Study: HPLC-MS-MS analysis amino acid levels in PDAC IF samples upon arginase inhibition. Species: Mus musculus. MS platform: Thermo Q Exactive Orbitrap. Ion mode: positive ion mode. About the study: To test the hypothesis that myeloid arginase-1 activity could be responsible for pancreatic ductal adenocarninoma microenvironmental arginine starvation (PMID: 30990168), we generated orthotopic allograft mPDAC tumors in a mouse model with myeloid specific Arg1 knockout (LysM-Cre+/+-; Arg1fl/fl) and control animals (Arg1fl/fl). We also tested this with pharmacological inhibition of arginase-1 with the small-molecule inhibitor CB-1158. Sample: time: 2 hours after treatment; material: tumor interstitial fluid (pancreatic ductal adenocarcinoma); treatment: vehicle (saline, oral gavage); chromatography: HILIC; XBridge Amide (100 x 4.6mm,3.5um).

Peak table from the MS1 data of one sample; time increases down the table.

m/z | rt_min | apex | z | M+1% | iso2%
204.086 | 7.47 | 1.3e5 | - | - | -
158.012 | 7.47 | 1.2e5 | - | - | -
106.950 | 7.47 | 7.9e4 | - | - | -
177.987 | 7.47 | 7.3e4 | - | - | -
159.149 | 7.47 | 7.0e4 | - | - | -
188.175 | 7.47 | 6.3e4 | - | - | -
115.087 | 7.49 | 6.7e5 | - | - | -
473.263 | 7.49 | 5.0e5 | - | - | -
146.117 | 7.49 | 4.2e5 | - | - | -
183.061 | 7.49 | 3.5e5 | - | - | -
223.273 | 7.49 | 2.7e5 | - | - | -
138.105 | 7.49 | 1.6e5 | - | - | -
183.158 | 7.49 | 1.3e5 | - | - | -
224.087 | 7.49 | 9.6e4 | - | - | -
222.097 | 7.49 | 8.4e4 | - | - | -
392.149 | 7.49 | 5.3e4 | - | - | -
158.117 | 7.52 | 5.3e5 | - | - | -
118.122 | 7.52 | 2.5e5 | - | - | -
206.077 | 7.52 | 2.2e5 | - | - | -
218.033 | 7.52 | 1.2e5 | - | - | -
276.022 | 7.52 | 1.1e5 | - | - | -
398.163 | 7.52 | 1.0e5 | - | - | -
219.097 | 7.52 | 9.1e4 | - | - | -
171.113 | 7.52 | 8.2e4 | - | - | -
246.230 | 7.52 | 6.4e4 | - | - | -
267.954 | 7.52 | 5.8e4 | - | - | -
209.996 | 7.54 | 7.6e5 | - | - | -
199.039 | 7.54 | 6.7e5 | - | - | -
157.071 | 7.54 | 5.4e5 | - | - | -
255.184 | 7.54 | 3.9e5 | - | - | -
140.044 | 7.54 | 2.8e5 | - | - | -
118.076 | 7.54 | 2.7e5 | - | - | -
151.058 | 7.54 | 2.0e5 | - | - | -
248.026 | 7.54 | 1.8e5 | - | - | -
285.982 | 7.54 | 1.3e5 | - | - | -
191.150 | 7.54 | 1.2e5 | - | - | -
284.098 | 7.54 | 1.1e5 | - | - | -
107.065 | 7.54 | 1.1e5 | - | - | -
238.062 | 7.54 | 1.1e5 | - | - | -
273.968 | 7.54 | 1.1e5 | - | - | -
317.048 | 7.54 | 1.1e5 | - | - | -
298.012 | 7.54 | 9.7e4 | - | - | -
311.034 | 7.54 | 9.3e4 | - | - | -
151.055 | 7.54 | 9.2e4 | - | - | -
247.176 | 7.54 | 8.6e4 | - | - | -
289.942 | 7.54 | 8.4e4 | - | - | -
373.998 | 7.54 | 8.2e4 | - | - | -
282.038 | 7.54 | 8.1e4 | - | - | -
122.945 | 7.54 | 8.1e4 | - | - | -
314.060 | 7.54 | 7.7e4 | - | - | -
365.051 | 7.54 | 7.6e4 | - | - | -
60.057 | 7.54 | 7.6e4 | - | - | -
218.008 | 7.54 | 7.5e4 | - | - | -
252.972 | 7.54 | 7.5e4 | - | - | -
320.301 | 7.56 | 7.4e5 | 1 | 19 | -
194.022 | 7.56 | 7.1e5 | - | - | -
177.137 | 7.56 | 5.3e5 | - | - | -
231.983 | 7.56 | 5.0e5 | - | - | -
155.075 | 7.56 | 4.6e5 | - | - | -
263.244 | 7.56 | 4.6e5 | - | - | -
162.076 | 7.56 | 3.1e5 | - | - | -
138.938 | 7.56 | 3.0e5 | - | - | -
225.072 | 7.56 | 2.9e5 | - | - | -
225.970 | 7.56 | 2.7e5 | - | - | -
190.154 | 7.56 | 2.5e5 | - | - | -
260.044 | 7.56 | 2.1e5 | - | - | -
157.078 | 7.56 | 1.9e5 | - | - | -
291.996 | 7.56 | 1.9e5 | - | - | -
200.996 | 7.56 | 1.8e5 | - | - | -
332.301 | 7.56 | 1.6e5 | - | - | -
254.040 | 7.56 | 1.6e5 | - | - | -
191.175 | 7.56 | 1.4e5 | - | - | -
157.064 | 7.56 | 1.3e5 | - | - | -
295.066 | 7.56 | 1.3e5 | - | - | -
106.046 | 7.56 | 1.1e5 | - | - | -
300.120 | 7.56 | 9.4e4 | - | - | -
176.875 | 7.56 | 9.0e4 | - | - | -
63.017 | 7.56 | 9.0e4 | - | - | -
258.169 | 7.56 | 9.0e4 | - | - | -
328.351 | 7.56 | 8.7e4 | - | - | -
232.049 | 7.56 | 8.5e4 | - | - | -
233.981 | 7.56 | 7.2e4 | - | - | -
161.992 | 7.56 | 7.0e4 | - | - | -
82.026 | 7.56 | 6.8e4 | - | - | -
62.982 | 7.56 | 5.6e4 | - | - | -
111.059 | 7.56 | 5.3e4 | - | - | -
227.069 | 7.56 | 5.3e4 | - | - | -
91.052 | 7.56 | 4.9e4 | - | - | -
307.972 | 7.56 | 4.4e4 | - | - | -
202.155 | 7.59 | 6.9e5 | 1 | 13 | -
199.001 | 7.59 | 4.2e5 | - | - | -
362.312 | 7.59 | 3.8e5 | - | - | -
146.019 | 7.59 | 3.5e5 | - | - | -
257.080 | 7.59 | 2.5e5 | - | - | -
78.956 | 7.59 | 2.4e5 | - | - | -
160.901 | 7.59 | 1.8e5 | - | - | -
144.927 | 7.59 | 1.3e5 | - | - | -
157.039 | 7.59 | 1.2e5 | - | - | -
314.031 | 7.59 | 1.0e5 | - | - | -
175.001 | 7.59 | 8.5e4 | - | - | -
364.244 | 7.59 | 7.1e4 | - | - | -
220.941 | 7.59 | 7.0e4 | - | - | -
333.022 | 7.59 | 7.0e4 | - | - | -
117.491 | 7.59 | 6.8e4 | - | - | -
376.931 | 7.59 | 4.7e4 | - | - | -
214.000 | 7.59 | 4.5e4 | - | - | -
202.969 | 7.61 | 5.3e5 | - | - | -
218.943 | 7.61 | 4.9e5 | - | - | -
278.955 | 7.61 | 4.0e5 | - | - | -
222.071 | 7.61 | 3.4e5 | - | - | -
196.952 | 7.61 | 3.3e5 | - | - | -
186.995 | 7.61 | 3.3e5 | - | - | -
216.054 | 7.61 | 2.8e5 | - | - | -
184.045 | 7.61 | 2.3e5 | - | - | -
94.930 | 7.61 | 2.1e5 | - | - | -
262.981 | 7.61 | 1.9e5 | - | - | -
122.964 | 7.61 | 1.4e5 | - | - | -
238.045 | 7.61 | 1.4e5 | - | - | -
166.107 | 7.61 | 1.2e5 | - | - | -
182.058 | 7.61 | 1.2e5 | - | - | -
298.057 | 7.61 | 1.2e5 | - | - | -
284.972 | 7.61 | 1.1e5 | - | - | -
152.935 | 7.61 | 1.1e5 | - | - | -
300.945 | 7.61 | 1.0e5 | - | - | -
206.027 | 7.61 | 9.9e4 | - | - | -
297.990 | 7.61 | 9.8e4 | - | - | -
276.075 | 7.61 | 8.7e4 | - | - | -
182.025 | 7.61 | 7.6e4 | - | - | -
259.060 | 7.61 | 7.5e4 | - | - | -
339.016 | 7.61 | 6.8e4 | - | - | -
176.165 | 7.61 | 6.8e4 | - | - | -
239.977 | 7.61 | 5.9e4 | - | - | -
212.149 | 7.61 | 4.4e4 | - | - | -
237.978 | 7.63 | 4.7e5 | - | - | -
245.149 | 7.63 | 2.9e5 | - | - | -
118.071 | 7.63 | 2.8e5 | - | - | -
145.099 | 7.63 | 2.3e5 | - | - | -
240.109 | 7.63 | 2.1e5 | - | - | -
294.929 | 7.63 | 2.0e5 | - | - | -
234.917 | 7.63 | 1.8e5 | - | - | -
166.051 | 7.63 | 1.6e5 | - | - | -
207.998 | 7.63 | 1.4e5 | - | - | -
129.066 | 7.63 | 1.1e5 | - | - | -
188.128 | 7.63 | 9.0e4 | - | - | -
223.972 | 7.63 | 5.1e4 | - | - | -
247.201 | 7.66 | 5.2e5 | - | - | -
321.201 | 7.66 | 3.6e5 | - | - | -
180.978 | 7.66 | 2.8e5 | - | - | -
222.183 | 7.66 | 2.1e5 | - | - | -
104.077 | 7.66 | 1.3e5 | - | - | -
224.112 | 7.66 | 6.8e4 | - | - | -
360.957 | 7.66 | 6.0e4 | - | - | -
113.071 | 7.66 | 5.2e4 | - | - | -
104.101 | 7.68 | 3.1e5 | - | - | -
104.094 | 7.68 | 2.7e5 | - | - | -
199.999 | 7.68 | 2.7e5 | - | - | -
324.081 | 7.68 | 1.7e5 | - | - | -
204.015 | 7.68 | 1.3e5 | - | - | -
104.184 | 7.68 | 1.0e5 | - | - | -
204.156 | 7.68 | 1.0e5 | - | - | -
104.102 | 7.71 | 7.1e5 | - | - | -
207.206 | 7.71 | 5.2e5 | - | - | -
104.114 | 7.71 | 3.2e5 | - | - | -
183.005 | 7.71 | 2.3e5 | - | - | -
189.987 | 7.71 | 2.3e5 | - | - | -
174.013 | 7.71 | 1.5e5 | - | - | -
257.992 | 7.71 | 1.5e5 | - | - | -
205.961 | 7.71 | 1.4e5 | - | - | -
308.107 | 7.71 | 1.2e5 | - | - | -
269.044 | 7.71 | 6.5e4 | - | - | -
252.046 | 7.73 | 5.6e5 | - | - | -
236.072 | 7.73 | 4.4e5 | - | - | -
104.145 | 7.73 | 4.3e5 | - | - | -
104.097 | 7.73 | 2.6e5 | - | - | -
290.076 | 7.73 | 2.0e5 | - | - | -
268.020 | 7.73 | 1.9e5 | - | - | -
167.031 | 7.73 | 1.9e5 | - | - | -
85.028 | 7.73 | 1.4e5 | - | - | -
328.031 | 7.73 | 9.9e4 | - | - | -
211.069 | 7.73 | 8.2e4 | - | - | -
98.975 | 7.73 | 7.8e4 | - | - | -
223.107 | 7.73 | 7.3e4 | - | - | -
190.101 | 7.73 | 7.2e4 | - | - | -
407.238 | 7.73 | 6.4e4 | - | - | -
302.090 | 7.73 | 6.2e4 | - | - | -
130.067 | 7.75 | 6.5e5 | - | - | -
184.038 | 7.75 | 5.4e5 | - | - | -
168.064 | 7.75 | 3.5e5 | - | - | -
127.076 | 7.75 | 3.4e5 | - | - | -
205.120 | 7.75 | 3.1e5 | - | - | -
189.086 | 7.75 | 2.3e5 | - | - | -
194.112 | 7.75 | 1.7e5 | - | - | -
240.065 | 7.75 | 1.7e5 | - | - | -
173.081 | 7.75 | 1.5e5 | - | - | -
144.096 | 7.75 | 1.5e5 | - | - | -
233.134 | 7.75 | 1.1e5 | - | - | -
280.048 | 7.75 | 9.5e4 | - | - | -
279.062 | 7.75 | 7.8e4 | - | - | -
312.057 | 7.75 | 6.9e4 | - | - | -
181.036 | 7.75 | 6.5e4 | - | - | -
172.152 | 7.75 | 5.6e4 | - | - | -
162.050 | 7.78 | 6.6e5 | - | - | -
123.044 | 7.78 | 4.2e5 | - | - | -
193.998 | 7.78 | 3.2e5 | - | - | -
176.010 | 7.78 | 2.0e5 | - | - | -
200.012 | 7.78 | 2.0e5 | - | - | -
147.044 | 7.78 | 1.9e5 | - | - | -
160.036 | 7.78 | 1.7e5 | - | - | -
211.012 | 7.78 | 1.7e5 | - | - | -
119.049 | 7.78 | 1.4e5 | - | - | -
355.069 | 7.78 | 1.1e5 | - | - | -
244.201 | 7.78 | 1.1e5 | - | - | -
227.042 | 7.78 | 9.8e4 | - | - | -
152.070 | 7.78 | 6.9e4 | - | - | -
241.103 | 7.78 | 5.5e4 | - | - | -
307.095 | 7.80 | 7.1e5 | - | - | -
435.988 | 7.80 | 3.0e5 | - | - | -
310.973 | 7.80 | 2.9e5 | - | - | -
295.000 | 7.80 | 2.9e5 | - | - | -
420.014 | 7.80 | 1.6e5 | - | - | -
332.220 | 7.80 | 1.5e5 | - | - | -
126.054 | 7.80 | 1.5e5 | - | - | -
147.117 | 7.80 | 1.4e5 | - | - | -
411.117 | 7.80 | 1.3e5 | - | - | -
140.108 | 7.80 | 1.1e5 | - | - | -
76.088 | 7.80 | 1.1e5 | - | - | -
174.112 | 7.80 | 9.7e4 | - | - | -
322.073 | 7.80 | 9.6e4 | - | - | -
261.945 | 7.80 | 9.3e4 | - | - | -
286.998 | 7.80 | 9.0e4 | - | - | -
338.086 | 7.80 | 7.9e4 | - | - | -
203.183 | 7.80 | 5.4e4 | - | - | -
493.129 | 7.82 | 7.6e5 | 1 | 19 | -
330.009 | 7.82 | 5.9e5 | - | - | -
168.043 | 7.82 | 4.2e5 | - | - | -
148.114 | 7.82 | 4.2e5 | - | - | -
104.068 | 7.82 | 3.9e5 | - | - | -
126.036 | 7.82 | 2.5e5 | - | - | -
479.358 | 7.82 | 2.3e5 | - | - | -
165.126 | 7.82 | 2.2e5 | - | - | -
204.995 | 7.82 | 1.9e5 | - | - | -
104.136 | 7.82 | 1.6e5 | - | - | -
368.115 | 7.82 | 1.1e5 | - | - | -
287.048 | 7.82 | 1.1e5 | - | - | -
245.096 | 7.82 | 1.0e5 | - | - | -
96.081 | 7.82 | 9.4e4 | - | - | -
60.081 | 7.82 | 9.2e4 | - | - | -
171.076 | 7.82 | 6.5e4 | - | - | -
189.030 | 7.85 | 4.9e5 | - | - | -
387.213 | 7.85 | 4.3e5 | - | - | -
198.087 | 7.85 | 3.7e5 | - | - | -
126.031 | 7.85 | 3.5e5 | - | - | -
415.210 | 7.85 | 2.8e5 | - | - | -
432.237 | 7.85 | 2.6e5 | - | - | -
165.973 | 7.85 | 2.3e5 | - | - | -
306.048 | 7.85 | 2.2e5 | - | - | -
104.078 | 7.85 | 1.9e5 | - | - | -
265.016 | 7.85 | 1.7e5 | - | - | -
230.044 | 7.85 | 1.3e5 | - | - | -
104.029 | 7.85 | 1.3e5 | - | - | -
264.032 | 7.85 | 8.7e4 | - | - | -
251.110 | 7.85 | 8.6e4 | - | - | -
103.959 | 7.85 | 6.6e4 | - | - | -
273.018 | 7.87 | 6.0e5 | - | - | -
105.113 | 7.87 | 4.7e5 | - | - | -
270.010 | 7.87 | 3.5e5 | - | - | -
61.029 | 7.87 | 2.1e5 | - | - | -
252.034 | 7.87 | 2.0e5 | - | - | -
395.023 | 7.87 | 1.8e5 | - | - | -
119.083 | 7.87 | 1.6e5 | - | - | -
144.048 | 7.87 | 1.2e5 | - | - | -
332.516 | 7.87 | 1.1e5 | - | - | -
119.016 | 7.87 | 9.8e4 | - | - | -
288.983 | 7.87 | 9.3e4 | - | - | -
264.133 | 7.87 | 8.7e4 | - | - | -
164.977 | 7.87 | 7.3e4 | - | - | -
104.603 | 7.87 | 7.0e4 | - | - | -
62.758 | 7.87 | 5.4e4 | - | - | -
133.061 | 7.90 | 4.9e5 | - | - | -
400.027 | 7.90 | 2.4e5 | - | - | -
80.963 | 7.90 | 1.9e5 | - | - | -
295.128 | 7.90 | 1.5e5 | - | - | -
115.050 | 7.90 | 1.3e5 | - | - | -
184.075 | 7.90 | 1.3e5 | - | - | -
64.969 | 7.90 | 9.8e4 | - | - | -
275.014 | 7.90 | 6.9e4 | - | - | -
185.059 | 7.92 | 1.8e5 | - | - | -
258.075 | 7.92 | 1.3e5 | - | - | -
447.345 | 7.92 | 1.3e5 | - | - | -
130.022 | 7.92 | 1.3e5 | - | - | -
334.139 | 7.92 | 6.4e4 | - | - | -
186.043 | 7.92 | 5.5e4 | - | - | -
247.025 | 7.92 | 4.8e4 | - | - | -
116.065 | 7.94 | 7.2e5 | - | - | -
125.970 | 7.94 | 5.3e5 | - | - | -
122.079 | 7.94 | 4.8e5 | - | - | -
126.005 | 7.94 | 4.5e5 | - | - | -
144.045 | 7.94 | 1.7e5 | - | - | -
257.116 | 7.94 | 1.1e5 | - | - | -
183.043 | 7.94 | 8.5e4 | - | - | -
448.349 | 7.94 | 7.4e4 | - | - | -
109.063 | 7.94 | 5.4e4 | - | - | -
126.073 | 7.97 | 4.1e5 | - | - | -
491.113 | 7.99 | 8.1e5 | 1 | 18 | -
165.976 | 7.99 | 5.0e5 | - | - | -
497.127 | 7.99 | 4.1e5 | - | - | -
288.992 | 7.99 | 2.2e5 | - | - | -
123.091 | 7.99 | 1.9e5 | - | - | -
164.981 | 7.99 | 1.6e5 | - | - | -
366.098 | 7.99 | 1.2e5 | - | - | -
230.186 | 7.99 | 9.3e4 | - | - | -
410.066 | 7.99 | 6.8e4 | - | - | -
404.043 | 7.99 | 6.1e4 | - | - | -
239.148 | 7.99 | 5.2e4 | - | - | -
121.087 | 8.01 | 8.1e5 | - | - | -
261.144 | 8.01 | 5.0e5 | 1 | 15 | -
157.097 | 8.01 | 4.7e5 | - | - | -
388.081 | 8.01 | 4.0e5 | - | - | -
182.022 | 8.01 | 3.8e5 | - | - | -
163.111 | 8.01 | 3.1e5 | - | - | -
435.988 | 8.01 | 2.6e5 | - | - | -
255.065 | 8.01 | 2.3e5 | - | - | -
394.094 | 8.01 | 2.1e5 | - | - | -
404.055 | 8.01 | 2.0e5 | - | - | -
203.932 | 8.01 | 1.7e5 | - | - | -
214.038 | 8.01 | 1.7e5 | - | - | -
451.962 | 8.01 | 1.6e5 | - | - | -
202.969 | 8.01 | 1.5e5 | - | - | -
150.977 | 8.01 | 1.3e5 | - | - | -
84.081 | 8.01 | 1.2e5 | - | - | -
326.947 | 8.01 | 1.2e5 | - | - | -
187.958 | 8.01 | 1.1e5 | - | - | -
237.147 | 8.01 | 1.1e5 | - | - | -
231.133 | 8.01 | 1.1e5 | - | - | -
69.045 | 8.01 | 9.8e4 | - | - | -
348.929 | 8.01 | 9.0e4 | - | - | -
104.079 | 8.01 | 8.9e4 | - | - | -
249.095 | 8.01 | 8.7e4 | - | - | -
140.108 | 8.01 | 8.6e4 | - | - | -
87.100 | 8.01 | 8.2e4 | - | - | -
186.112 | 8.01 | 7.1e4 | - | - | -
176.008 | 8.04 | 7.1e5 | - | - | -
160.034 | 8.04 | 5.9e5 | - | - | -
166.048 | 8.04 | 2.8e5 | - | - | -
191.982 | 8.04 | 2.7e5 | - | - | -
138.938 | 8.04 | 1.5e5 | - | - | -
261.079 | 8.04 | 1.4e5 | - | - | -
74.072 | 8.04 | 1.3e5 | - | - | -
218.943 | 8.04 | 1.2e5 | - | - | -
197.996 | 8.04 | 1.1e5 | - | - | -
332.955 | 8.04 | 9.1e4 | - | - | -
274.059 | 8.04 | 8.0e4 | - | - | -
281.054 | 8.04 | 6.5e4 | - | - | -
224.088 | 8.04 | 3.4e4 | - | - | -
154.026 | 8.06 | 1.0e5 | - | - | -
164.074 | 8.06 | 8.7e4 | - | - | -
142.086 | 8.06 | 8.6e4 | - | - | -
82.026 | 8.06 | 6.2e4 | - | - | -
115.490 | 8.06 | 5.7e4 | - | - | -
212.276 | 8.06 | 4.2e4 | - | - | -
205.068 | 8.09 | 5.4e5 | - | - | -
204.134 | 8.09 | 4.0e5 | - | - | -
269.039 | 8.09 | 2.1e5 | - | - | -
127.050 | 8.09 | 2.0e5 | - | - | -
355.109 | 8.09 | 1.8e5 | - | - | -
285.013 | 8.09 | 1.8e5 | - | - | -
221.042 | 8.09 | 1.0e5 | - | - | -
109.076 | 8.09 | 8.6e4 | - | - | -
240.065 | 8.09 | 6.4e4 | - | - | -
210.267 | 8.09 | 5.5e4 | - | - | -
140.070 | 8.09 | 5.2e4 | - | - | -
108.068 | 8.09 | 5.1e4 | - | - | -
274.092 | 8.09 | 4.5e4 | - | - | -
104.087 | 8.09 | 4.0e4 | - | - | -
204.226 | 8.11 | 3.1e5 | - | - | -
279.047 | 8.11 | 1.3e5 | - | - | -
297.143 | 8.11 | 1.1e5 | - | - | -
140.068 | 8.11 | 1.0e5 | - | - | -
156.042 | 8.11 | 9.5e4 | - | - | -
339.059 | 8.11 | 8.9e4 | - | - | -
497.139 | 8.11 | 7.5e4 | - | - | -
112.089 | 8.11 | 7.3e4 | - | - | -
127.123 | 8.11 | 6.1e4 | - | - | -
75.056 | 8.11 | 4.4e4 | - | - | -
289.143 | 8.14 | 2.5e5 | - | - | -
60.056 | 8.14 | 1.3e5 | - | - | -
275.159 | 8.14 | 1.1e5 | - | - | -
224.062 | 8.14 | 1.1e5 | - | - | -
481.165 | 8.14 | 1.1e5 | - | - | -
117.102 | 8.14 | 4.7e4 | - | - | -
244.201 | 8.14 | 3.6e4 | - | - | -
448.104 | 8.14 | 3.4e4 | - | - | -
186.106 | 8.16 | 4.4e5 | - | - | -
80.948 | 8.16 | 2.6e5 | - | - | -
263.074 | 8.16 | 1.4e5 | - | - | -
110.060 | 8.16 | 1.1e5 | - | - | -
126.091 | 8.16 | 4.8e4 | - | - | -
107.074 | 8.16 | 4.7e4 | - | - | -
60.064 | 8.16 | 3.5e4 | - | - | -
203.052 | 8.18 | 4.5e5 | - | - | -
